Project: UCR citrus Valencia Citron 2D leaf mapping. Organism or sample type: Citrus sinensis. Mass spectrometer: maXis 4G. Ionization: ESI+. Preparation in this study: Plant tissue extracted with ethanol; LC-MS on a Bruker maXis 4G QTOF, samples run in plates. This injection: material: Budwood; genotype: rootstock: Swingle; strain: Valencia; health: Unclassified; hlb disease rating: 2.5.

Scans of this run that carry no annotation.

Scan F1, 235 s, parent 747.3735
Major: 383.6769 384.1782 722.3763 732.3752 747.3723
Minor: 368.6660 704.3812 720.3705 728.3993 733.3684

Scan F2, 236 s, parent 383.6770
Major: 383.6759
Minor: 130.0642 304.1317 313.1320 339.6728 354.6666 368.6720 369.6753 374.6701 375.1764

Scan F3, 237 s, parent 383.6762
Major: 130.0682 374.6771 383.6758
Minor: 138.0604 141.0734 183.0523 313.1430 354.6768 355.1231 375.1709

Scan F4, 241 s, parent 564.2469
Major: 337.1053 338.1064 564.2428
Minor: 353.1857 371.1955 445.1882 469.1820 505.2067 547.2090 561.1744

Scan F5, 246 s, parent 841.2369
Major: 127.0386 369.0972 391.1037 841.2397
Minor: 187.0668 271.0850 289.0873 371.1046 392.1135 839.3213

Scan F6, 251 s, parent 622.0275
Major: 622.0328
Minor: 137.0574 151.0969 219.0731 248.9172 331.9515 337.1037 356.9942 357.1219 413.9753

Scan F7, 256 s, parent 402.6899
Major: 402.6896
Minor: 105.0335 122.9875 130.0658 170.1082 238.1069 284.1411 298.1505 317.6693 389.2689

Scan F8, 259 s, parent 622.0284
Major: 622.0255
Minor: 197.0858 315.0805 331.9531 355.1231 371.1619 413.9737 509.0317 528.2372 618.4778

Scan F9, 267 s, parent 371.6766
Major: 371.6752
Minor: 301.1392 326.6583 327.1613 335.6666 340.6587 349.6636 350.1651 362.6758 363.1670

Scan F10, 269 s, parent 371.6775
Major: 371.6753
Minor: 285.1427 317.0642 327.6538 328.1458 329.6557 340.6656 343.0751 349.6716 360.0733

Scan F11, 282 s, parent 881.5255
Major: 337.1923 450.2813 620.3691 765.4299 858.4794 864.4980 865.4993 866.5107
Minor: 169.0949 766.4259

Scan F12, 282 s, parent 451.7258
Major: 451.7272
Minor: 287.1273 303.9384 315.6599 335.1686 344.1755 405.1851 423.9299 437.7304 438.2307
